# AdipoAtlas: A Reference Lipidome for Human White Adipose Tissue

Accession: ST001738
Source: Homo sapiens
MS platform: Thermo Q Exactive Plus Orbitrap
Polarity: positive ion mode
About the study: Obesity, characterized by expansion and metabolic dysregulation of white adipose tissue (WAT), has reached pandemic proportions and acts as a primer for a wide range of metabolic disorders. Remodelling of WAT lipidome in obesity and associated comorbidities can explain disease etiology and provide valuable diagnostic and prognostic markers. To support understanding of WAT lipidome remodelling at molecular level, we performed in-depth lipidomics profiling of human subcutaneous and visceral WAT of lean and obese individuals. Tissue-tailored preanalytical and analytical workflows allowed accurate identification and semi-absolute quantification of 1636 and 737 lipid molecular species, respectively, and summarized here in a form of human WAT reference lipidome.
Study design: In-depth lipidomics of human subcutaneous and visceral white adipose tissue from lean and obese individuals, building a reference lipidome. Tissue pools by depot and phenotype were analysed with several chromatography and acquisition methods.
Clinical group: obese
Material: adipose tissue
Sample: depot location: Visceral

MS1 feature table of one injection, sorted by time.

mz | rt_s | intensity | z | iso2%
226.913 | 1662 | 1.6e6 | - | -
194.975 | 1662 | 5.5e5 | - | -
133.960 | 1663 | 2.0e6 | - | -
254.908 | 1663 | 1.9e6 | 1 | 21
214.085 | 1663 | 9.1e5 | - | -
144.987 | 1664 | 7.4e5 | - | -
145.039 | 1664 | 5.4e5 | - | -
192.976 | 1664 | 6.2e5 | - | -
224.914 | 1665 | 1.5e6 | 1 | -
147.977 | 1665 | 1.4e6 | - | -
146.983 | 1665 | 1.2e6 | 1 | 21
133.960 | 1666 | 1.9e6 | - | -
232.120 | 1666 | 6.0e5 | - | -
106.958 | 1666 | 6.0e5 | - | -
278.911 | 1666 | 5.7e5 | - | -
189.980 | 1668 | 1.1e6 | - | -
148.953 | 1669 | 1.1e6 | - | -
144.985 | 1671 | 2.1e6 | - | -
141.000 | 1672 | 3.1e6 | - | -
212.074 | 1672 | 1.7e6 | - | -
131.962 | 1672 | 2.3e6 | - | -
190.979 | 1673 | 5.2e5 | - | -
214.085 | 1674 | 7.5e5 | - | -
118.065 | 1675 | 2.2e6 | - | -
131.962 | 1675 | 2.1e6 | - | -
214.084 | 1675 | 7.7e5 | - | -
144.979 | 1676 | 1.6e6 | 1 | -
145.979 | 1677 | 1.7e6 | - | -
151.035 | 1677 | 5.3e5 | - | -
104.959 | 1677 | 6.0e5 | - | -
100.076 | 1681 | 5.6e6 | - | -
143.997 | 1682 | 6.1e5 | - | -
214.095 | 1684 | 6.6e5 | - | -
147.984 | 1684 | 2.8e6 | - | -
143.997 | 1684 | 5.5e5 | - | -
164.013 | 1686 | 1.8e6 | - | -
214.084 | 1689 | 7.7e5 | - | -
214.094 | 1690 | 7.0e5 | - | -
118.065 | 1691 | 2.1e6 | - | -
131.962 | 1691 | 8.9e5 | - | -
114.092 | 1691 | 8.3e5 | - | -
214.095 | 1692 | 6.2e5 | - | -
210.058 | 1693 | 7.4e5 | - | -
105.954 | 1694 | 5.3e6 | - | -
216.085 | 1694 | 4.9e6 | - | -
214.085 | 1694 | 7.8e5 | - | -
125.986 | 1695 | 2.3e6 | - | -
121.966 | 1696 | 5.7e6 | - | -
118.065 | 1698 | 2.2e6 | - | -
214.084 | 1698 | 7.7e5 | - | -
147.984 | 1699 | 1.7e6 | - | -
100.076 | 1700 | 5.8e6 | - | -
105.954 | 1701 | 4.1e6 | - | -
118.065 | 1703 | 2.1e6 | - | -
100.076 | 1704 | 5.4e6 | - | -
102.092 | 1704 | 1.8e6 | - | -
288.922 | 1704 | 6.1e5 | - | -
125.986 | 1705 | 2.1e6 | - | -
167.013 | 1705 | 1.2e6 | - | -
147.984 | 1705 | 1.3e6 | - | -
164.921 | 1706 | 6.8e5 | - | -
105.954 | 1706 | 3.5e6 | - | -
147.984 | 1709 | 1.1e6 | - | -
100.076 | 1709 | 5.3e6 | - | -
118.065 | 1710 | 2.1e6 | - | -
215.089 | 1710 | 7.8e5 | 1 | -
214.084 | 1710 | 6.7e5 | - | -
141.000 | 1710 | 2.8e6 | - | -
164.921 | 1713 | 6.3e5 | - | -
145.986 | 1713 | 2.1e6 | 1 | 46
100.076 | 1714 | 5.7e6 | 1 | -
141.000 | 1716 | 2.7e6 | - | -
118.065 | 1716 | 2.1e6 | - | -
214.095 | 1716 | 7.0e5 | - | -
100.076 | 1717 | 5.2e6 | - | -
125.986 | 1717 | 1.8e6 | - | -
164.921 | 1718 | 6.3e5 | - | -
141.000 | 1719 | 2.6e6 | - | -
141.000 | 1722 | 2.7e6 | - | -
105.954 | 1722 | 2.1e6 | - | -
159.030 | 1722 | 5.0e5 | - | -
121.966 | 1723 | 2.6e6 | - | -
177.055 | 1723 | 5.0e5 | - | -
101.080 | 1725 | 5.0e5 | - | -
105.954 | 1726 | 1.9e6 | - | -
214.084 | 1726 | 7.0e5 | - | -
159.030 | 1726 | 5.1e5 | - | -
210.058 | 1727 | 7.3e5 | - | -
102.092 | 1729 | 1.9e6 | - | -
141.000 | 1730 | 2.5e6 | - | -
105.954 | 1732 | 1.7e6 | - | -
141.000 | 1732 | 2.3e6 | - | -
149.023 | 1733 | 5.5e5 | - | -
100.076 | 1734 | 5.7e6 | 1 | -
103.956 | 1735 | 3.7e6 | - | -
141.000 | 1737 | 2.7e6 | - | -
118.065 | 1738 | 2.1e6 | - | -
214.084 | 1738 | 7.4e5 | - | -
164.921 | 1739 | 6.2e5 | - | -
100.076 | 1741 | 5.2e6 | - | -
